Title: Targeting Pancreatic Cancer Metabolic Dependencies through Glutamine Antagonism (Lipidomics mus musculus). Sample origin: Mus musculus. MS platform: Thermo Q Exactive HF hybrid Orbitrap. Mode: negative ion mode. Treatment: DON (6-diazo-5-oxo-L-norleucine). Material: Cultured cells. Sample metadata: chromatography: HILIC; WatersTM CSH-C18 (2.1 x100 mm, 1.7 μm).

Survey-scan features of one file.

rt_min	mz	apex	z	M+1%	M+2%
6.32	600.2361	6.3e3	-	-	-
6.32	739.5094	6.3e3	-	-	-
6.32	427.2378	6.2e3	-	-	-
6.32	679.2648	6.2e3	-	-	-
6.32	647.4770	5.9e3	-	-	-
6.32	381.2622	5.9e3	-	-	-
6.35	515.2578	3.6e4	1	24	-
6.35	379.2523	1.3e4	1	29	58
6.35	523.2566	9.4e3	1	26	-
6.35	532.2480	9.3e3	1	26	-
6.35	591.2443	6.7e3	-	-	-
6.39	381.2801	7.3e3	-	-	-
6.39	403.3431	7.2e3	1	34	-
6.45	829.4884	6.5e3	-	-	-
6.48	793.5036	6.4e3	-	-	-
6.50	564.3447	5.9e3	-	-	-
6.56	805.4886	2.6e4	1	44	14
6.56	407.2957	1.5e4	1	29	8
6.59	511.4118	2.6e4	1	30	-
6.59	514.3863	2.5e4	1	37	-
6.59	487.3676	1.0e4	1	32	-
6.59	731.4885	6.2e3	-	-	-
6.61	497.3963	1.2e4	1	33	-
6.63	708.4832	2.2e4	1	32	10
6.65	855.5043	1.5e4	1	52	-
6.74	731.5358	1.1e4	1	41	-
6.74	691.4565	1.1e4	1	31	-
6.80	409.3114	8.0e3	-	-	-
6.85	407.2958	4.2e4	1	37	-
6.87	553.8753	2.4e4	1	21	-
6.87	539.8597	7.2e3	-	-	-
6.87	451.8436	7.0e3	-	-	-
6.87	422.9320	6.1e3	-	-	-
6.91	734.4991	3.1e4	1	44	15
6.91	793.5040	2.6e4	1	53	14
6.91	743.4882	8.3e3	1	56	-
6.94	769.5039	1.4e4	1	41	-
6.96	717.4726	8.6e3	1	49	-
7.07	855.5045	4.2e4	1	54	17
7.07	357.3165	2.8e4	1	27	-
7.18	901.5230	2.6e4	1	48	11
7.18	877.4782	8.4e3	1	53	35
7.18	904.4976	7.5e3	1	43	-
7.18	983.5266	7.0e3	1	52	-
7.18	538.2784	6.3e3	-	-	-
7.22	719.4881	3.2e4	1	36	-
7.22	591.4038	6.1e3	1	43	-
7.24	564.3448	3.0e4	1	34	-
7.24	845.5088	1.1e4	1	39	-
7.26	881.5201	5.3e4	1	52	17
7.31	831.5042	7.9e3	1	45	-
7.39	738.5304	5.8e3	1	33	-
7.48	827.5072	1.5e4	1	47	19
7.48	617.4196	1.1e4	1	45	-
7.50	845.5347	6.1e3	1	77	-
7.59	734.4992	2.8e4	1	41	12
7.61	1151.7074	1.9e4	1	72	21
7.61	831.5045	1.9e4	1	45	-
7.63	795.5197	2.3e4	1	43	16
7.66	820.1886	1.3e4	1	79	47
7.68	357.3166	8.7e3	-	-	-
7.68	810.5306	5.9e3	1	64	-
7.68	393.2954	5.9e3	-	-	-
7.72	643.4354	8.7e3	1	44	-
7.76	821.5354	2.7e4	1	58	19
7.81	857.5200	2.2e4	-	-	-
7.85	831.5044	4.8e4	1	48	13
7.85	881.5203	3.5e4	1	51	17
7.85	760.5146	3.4e4	1	51	12
7.92	927.3816	8.8e3	1	64	-
7.94	535.3037	2.9e4	1	31	-
7.94	836.5461	1.2e4	1	49	-
7.94	521.2879	9.6e3	1	24	-
7.94	511.2590	6.4e3	-	-	-
8.03	806.4991	1.1e4	-	-	-
8.03	797.5354	6.9e3	1	52	-
8.05	771.5194	6.8e4	1	44	11
8.05	869.5200	8.9e3	1	50	-
8.05	853.5226	6.1e3	1	57	-
8.07	857.5200	6.0e4	1	53	15
8.07	907.5359	3.5e4	1	55	15
8.09	841.5251	1.2e4	1	47	-
8.22	598.4696	1.2e4	1	28	-
8.22	889.5074	8.3e3	1	54	-
8.22	418.9233	6.4e3	-	-	-
8.24	867.5408	3.6e4	1	56	19
8.24	832.5150	2.2e4	-	-	-
8.24	601.4442	1.0e4	1	34	-
8.33	786.5306	1.8e4	1	49	-
8.37	761.5181	8.7e3	-	-	-
8.40	939.5235	2.8e4	1	52	17
8.40	1021.5272	8.6e3	1	65	-
8.40	915.4805	7.2e3	1	46	-
8.40	942.4981	6.8e3	-	-	-
8.44	732.4834	2.2e4	1	45	32
8.46	915.5233	3.0e4	1	43	13
8.46	693.4721	1.2e4	1	41	-
8.46	997.5264	8.0e3	1	55	-
8.46	918.4984	7.9e3	-	-	-
8.51	759.5194	1.7e4	-	-	-
8.55	409.3113	1.6e4	1	32	-
8.57	836.5471	9.4e3	1	65	-
8.59	719.5355	2.6e4	1	47	-
8.59	815.5546	1.4e4	1	67	-
8.59	736.5262	7.4e3	-	-	-
8.59	709.5065	7.1e3	1	42	-
8.61	812.5460	2.0e4	1	47	-
8.61	1047.5421	1.3e4	1	67	27
8.61	801.5386	1.2e4	1	64	-
8.61	782.4991	1.1e4	1	52	-
8.61	1033.5264	8.6e3	1	66	-
8.61	1115.5297	6.8e3	1	47	-
8.61	855.5408	6.1e3	1	37	-
8.64	965.5388	4.6e4	1	56	21
8.64	786.5302	2.1e4	1	47	-
8.64	968.5131	1.2e4	1	56	-
8.64	941.4946	1.1e4	-	-	-
8.64	1003.4854	7.1e3	1	55	-
8.64	951.5241	6.6e3	1	61	-
8.68	758.4988	3.9e4	1	46	11
8.68	780.4811	7.3e3	1	44	-
8.70	539.8594	2.9e4	-	-	-
8.70	551.8798	1.6e4	-	-	-
8.70	469.8540	1.5e4	-	-	-
8.70	549.8809	1.4e4	-	-	-
8.72	909.5513	3.7e4	1	60	15
8.72	797.5349	9.3e3	1	55	17
8.74	722.4988	5.6e4	1	44	10
8.74	804.5020	2.6e4	1	41	-
8.74	818.5175	2.4e4	1	48	-
8.74	808.5147	1.5e4	1	54	12
8.74	886.5050	1.3e4	1	43	-
8.74	821.4924	7.6e3	-	-	-
8.74	794.4730	6.9e3	1	40	-
8.74	872.4894	6.9e3	1	61	-
8.74	774.4598	6.7e3	1	38	-
8.77	719.4879	4.1e4	1	40	11
8.77	739.4887	1.4e4	1	48	-
8.77	712.4699	1.3e4	1	45	34
8.77	748.5143	8.5e3	-	-	-
8.77	662.4774	8.1e3	-	-	-
8.77	900.5207	7.5e3	-	-	-
8.83	807.5038	1.2e4	-	-	-
8.83	759.5195	6.0e3	-	-	-
8.85	862.5622	1.3e4	1	65	19
8.92	746.5071	2.7e4	-	-	-
8.92	769.5036	7.5e3	1	47	-
8.92	827.5071	6.9e3	1	51	-
8.94	845.5192	2.8e4	1	46	12
8.94	813.5507	6.4e3	-	-	-
8.96	745.5512	5.2e4	1	42	12
8.96	841.5698	3.0e4	1	52	14
8.96	827.5544	2.8e4	1	50	-
8.96	735.5224	1.5e4	1	39	-
8.96	909.5570	1.4e4	1	56	-
8.96	363.3270	1.2e4	1	26	-
8.96	685.5298	1.1e4	1	43	-
8.96	895.5379	1.0e4	1	60	-
8.96	817.5254	9.8e3	1	40	-
8.96	797.5130	8.6e3	1	37	-
8.96	991.5604	6.2e3	1	69	-
8.98	821.5350	8.1e3	1	50	-
8.98	923.5737	7.5e3	1	68	-
8.98	867.5405	6.3e3	1	52	-
9.03	745.5036	6.0e4	-	-	-
9.03	774.5299	9.2e3	1	58	-
9.03	941.5381	9.1e3	-	-	-
9.03	759.5028	8.1e3	-	-	-
9.03	747.5096	7.5e3	-	-	-
9.05	861.5415	1.3e4	1	19	-
9.05	820.4888	1.2e4	1	51	23
9.07	830.5174	4.7e4	1	42	18
9.07	844.5326	4.3e4	1	52	16
9.07	765.5041	2.5e4	1	48	11
9.07	738.4856	2.3e4	1	40	27
9.07	912.5207	2.2e4	1	49	18
9.07	926.5361	1.3e4	1	46	-
9.07	898.5052	1.2e4	1	48	14
9.07	688.4929	1.2e4	1	44	-
9.07	800.4758	1.1e4	1	44	-
9.07	816.5017	9.7e3	1	41	-
9.07	847.5077	9.4e3	1	58	-
9.07	980.5088	8.3e3	1	52	-
9.07	994.5240	8.3e3	1	67	-
9.14	893.5563	1.2e4	1	55	-
9.18	871.5355	3.1e4	1	48	16
9.20	843.5404	8.2e3	-	-	-
9.22	965.5390	1.5e4	1	60	20
9.22	797.5352	7.2e3	-	-	-
9.24	812.5460	4.2e4	1	54	13
9.24	798.5312	6.3e3	1	65	-
9.27	828.5636	2.7e4	1	46	16
9.31	759.5667	5.0e4	1	46	10
9.31	792.5205	1.5e4	1	54	14
9.31	745.5512	7.8e3	1	38	-
9.31	796.5718	7.0e3	1	68	-
9.31	841.5704	5.9e3	1	58	-
9.31	827.5550	5.9e3	-	-	-
9.35	941.5384	1.1e4	1	63	-
9.37	747.5193	6.5e4	-	-	-
9.37	821.5191	1.9e4	1	50	16
9.40	856.5331	3.5e4	1	43	12
9.40	870.5486	3.2e4	1	53	12
9.40	775.5333	3.1e4	1	28	-
9.40	791.5201	1.9e4	-	-	-
9.40	938.5368	1.8e4	1	41	-
9.40	764.5017	1.5e4	-	-	-
9.40	873.5239	8.7e3	1	35	-
9.40	826.4919	8.4e3	1	34	-
9.40	924.5210	8.3e3	1	52	-
9.40	846.5050	7.7e3	-	-	-
9.40	847.5083	7.4e3	-	-	-
9.40	952.5520	7.1e3	-	-	-
9.40	842.5175	6.6e3	1	56	-
9.40	714.5086	6.3e3	1	49	-
9.42	553.8751	1.8e4	-	-	-
9.42	765.5046	1.4e4	-	-	-
9.44	619.4347	1.3e4	1	42	-
9.46	760.4930	2.0e4	1	61	-
9.51	542.4347	1.3e4	1	37	30
9.51	566.4792	1.0e4	-	-	-
9.53	735.5668	3.0e4	1	43	11
9.53	753.5426	2.8e4	1	47	-
9.53	569.4539	2.6e4	1	45	-
9.53	833.5198	2.0e4	1	48	17
9.55	838.5614	6.6e4	1	50	15
9.55	824.5458	1.0e4	1	53	-
9.55	758.4986	9.8e3	1	38	-
9.57	750.5304	1.1e4	1	51	26
9.57	771.5191	7.5e3	-	-	-
9.59	871.5345	6.2e4	1	52	14
9.59	953.5373	6.8e3	-	-	-
9.61	967.5545	8.8e3	1	64	-
9.63	847.5349	3.8e4	1	47	15
9.63	925.5458	7.5e3	-	-	-
9.66	819.5403	1.6e4	1	47	19
9.66	485.3637	1.4e4	1	31	-
9.66	746.4986	7.6e3	1	56	-
9.68	855.5378	3.0e4	-	-	-
9.68	784.5142	1.2e4	1	51	-
9.68	864.5773	9.8e3	1	57	-
9.68	831.4937	8.5e3	1	55	40
9.68	858.5126	8.1e3	1	33	-
9.70	897.5508	1.1e4	1	52	-
9.70	937.5418	9.3e3	-	-	-
9.70	841.5217	7.3e3	-	-	-
9.72	766.5613	1.2e4	1	55	-
9.72	660.4617	7.5e3	1	42	-
9.74	645.4506	3.6e4	1	37	9
9.79	856.5346	2.2e4	1	49	11
9.79	791.5204	1.2e4	1	47	-
9.79	764.5013	1.1e4	-	-	-
9.79	938.5378	9.5e3	1	58	-
9.79	924.5228	6.5e3	-	-	-
9.79	846.5050	6.2e3	-	-	-
9.81	718.5034	7.7e3	1	54	-
9.83	951.5592	2.6e4	1	56	20
9.83	1033.5626	9.7e3	1	43	-
9.83	927.5156	6.2e3	1	46	66
9.83	954.5344	6.0e3	1	69	-
9.85	772.5143	6.0e3	-	-	-
9.87	761.5824	1.9e4	1	49	18
9.87	710.4774	6.7e3	1	57	-
9.90	733.5511	1.5e4	1	54	-
9.90	829.5699	1.1e4	1	39	-
9.90	776.5453	9.9e3	1	41	-
9.92	894.2068	1.6e4	1	73	66
9.92	877.2165	7.5e3	1	67	-
9.94	895.5719	1.9e4	1	59	14
9.96	800.5470	1.2e4	1	47	-
9.96	861.5421	7.6e3	-	-	-
9.96	733.5038	6.3e3	1	53	-
9.98	814.5616	6.6e4	1	44	13
10.03	822.5669	8.5e3	1	47	-
10.03	870.5482	7.2e3	-	-	-
10.05	686.4773	4.2e4	1	46	7
10.05	671.4666	2.9e4	1	50	12
10.07	750.5300	5.2e4	1	42	13
10.07	847.5351	1.5e4	1	45	-
10.07	748.5144	1.1e4	1	46	-
10.07	736.5143	8.9e3	1	35	-
10.09	844.5327	6.6e3	1	64	-
10.13	799.5507	1.4e4	-	-	-
10.16	838.5615	2.8e4	1	57	17
10.20	784.5143	1.2e4	1	70	-
10.20	818.4971	6.6e3	1	68	-
10.22	991.5541	1.5e4	1	49	-
10.24	761.5824	1.2e4	1	63	-
10.24	1023.5421	7.0e3	1	74	-
10.26	941.5386	2.0e4	1	61	19
10.26	845.5562	1.0e4	1	51	-
10.26	944.5134	6.0e3	1	63	-
10.31	722.5352	5.6e4	1	45	11
10.31	708.5190	7.9e3	1	54	-
10.31	848.5826	7.4e3	1	40	-
10.31	873.5512	7.2e3	1	57	-
10.33	792.5771	8.3e3	1	43	-
10.35	809.5195	1.1e4	1	43	-
10.42	912.5705	8.5e3	1	29	-
10.42	844.5335	6.9e3	1	40	-
10.42	847.5353	6.6e3	-	-	-
10.44	864.5773	2.9e4	1	52	16
10.44	762.5299	1.5e4	1	37	-
10.44	858.5490	8.1e3	-	-	-
10.46	553.8752	2.9e4	-	-	-
10.46	967.5543	2.2e4	1	52	16
10.46	1049.5577	7.8e3	1	60	-
10.46	393.2946	6.1e3	-	-	-
10.48	686.4774	1.3e4	1	39	-
10.48	938.5153	6.3e3	1	63	-
10.50	856.5123	1.9e4	1	54	14
10.57	553.8752	2.5e4	-	-	-
10.57	869.5562	1.5e4	1	41	13
10.59	826.5617	6.3e3	1	70	-
10.68	748.5505	4.6e4	1	54	13
10.68	917.5386	4.2e4	1	50	16
10.68	873.5509	2.1e4	1	56	14
10.68	985.5265	9.5e3	1	43	-
10.68	903.5226	5.8e3	1	53	-
10.70	999.5421	1.4e4	1	53	17
10.70	893.4940	1.1e4	1	45	39
10.70	734.5350	8.8e3	1	44	-
10.70	955.4851	6.2e3	1	62	-
10.70	1067.5289	6.0e3	1	58	-
10.72	840.5768	2.3e4	1	44	16
10.72	792.5769	9.0e3	1	40	-
10.76	802.5614	5.4e4	1	58	14
10.76	712.4932	8.7e3	1	40	-
10.76	845.5557	8.0e3	1	71	-
10.81	720.4981	1.8e4	-	-	-
10.83	798.5664	2.4e4	1	58	16
10.83	772.5144	6.1e3	-	-	-
10.85	736.4931	9.2e3	1	52	-
10.91	776.5454	4.1e4	1	45	15
10.94	1035.5409	2.7e4	1	49	16
10.94	953.5375	2.2e4	1	58	-
10.94	1028.4853	1.0e4	1	34	-
10.94	852.5769	1.0e4	1	50	-
10.94	1107.5596	7.9e3	1	64	-
10.94	1107.5141	6.6e3	-	-	-
10.96	499.3791	6.3e4	1	34	8
10.96	1049.5564	4.6e4	1	58	22
10.96	1025.5564	3.2e4	1	63	22
10.96	943.5106	3.1e4	1	66	39
10.96	970.5284	2.9e4	1	80	14
10.96	919.5089	2.6e4	1	52	26
10.96	946.5287	2.0e4	1	53	-
10.96	749.5817	1.9e4	1	43	-
10.96	629.4746	1.8e4	1	40	-
10.96	929.5374	1.8e4	1	43	-
10.96	761.5813	1.8e4	1	51	-
10.96	983.5195	1.8e4	1	46	-
10.96	1131.5587	1.7e4	1	60	17
10.96	1117.5430	1.6e4	1	53	-
10.96	1011.5407	1.6e4	1	64	-
10.96	1005.4994	1.6e4	1	53	-
10.96	1025.5128	1.3e4	1	51	39
10.96	1093.5436	1.1e4	1	61	-
10.96	981.5003	1.1e4	1	82	-
10.96	1043.5390	1.1e4	1	54	-
10.96	1001.5129	9.7e3	1	48	33
10.96	420.9655	9.7e3	-	-	-
10.96	885.0837	8.7e3	-	-	-
10.96	612.4844	8.4e3	-	-	-
10.96	1125.5416	7.6e3	-	-	-
10.96	1003.4812	6.6e3	1	94	-
10.96	886.0297	6.2e3	1	71	-
10.96	1019.5400	6.1e3	1	81	-
10.96	672.4155	5.9e3	1	36	-
10.98	553.8747	4.2e4	-	-	-
10.98	774.5659	3.4e4	-	-	-
10.98	871.5717	1.6e4	1	71	-
10.98	626.5001	1.5e4	-	-	-
10.98	959.5192	9.1e3	1	59	-
10.98	633.3430	8.6e3	-	-	-
10.98	1052.5315	8.2e3	1	81	-
10.98	1027.4817	7.4e3	-	-	-
10.98	1199.5458	7.0e3	1	58	-
10.98	1103.5262	6.8e3	-	-	-
10.98	1175.5473	6.2e3	-	-	-
10.98	583.4693	6.0e3	-	-	-
11.00	814.5610	5.8e4	1	47	14
11.00	835.5349	5.1e4	1	56	17
11.00	857.5556	1.1e4	1	50	-
11.00	800.5456	8.3e3	1	50	-
11.00	818.4726	7.7e3	1	72	39
11.00	694.5028	6.2e3	-	-	-
11.02	782.4959	4.5e4	1	42	12
11.02	845.4911	7.1e3	1	45	-
11.02	858.4818	6.4e3	-	-	-
11.02	917.5386	6.3e3	-	-	-
11.04	788.5409	3.2e4	1	61	16
11.04	864.4995	1.9e4	1	44	-
11.04	721.5032	1.3e4	1	44	-
11.04	840.4550	7.8e3	-	-	-
11.06	993.5696	8.3e3	1	97	-
11.09	746.5142	8.5e3	-	-	-
11.09	867.4735	8.4e3	-	-	-
11.11	824.5822	1.9e4	1	54	15
11.13	808.5120	3.0e4	1	49	-
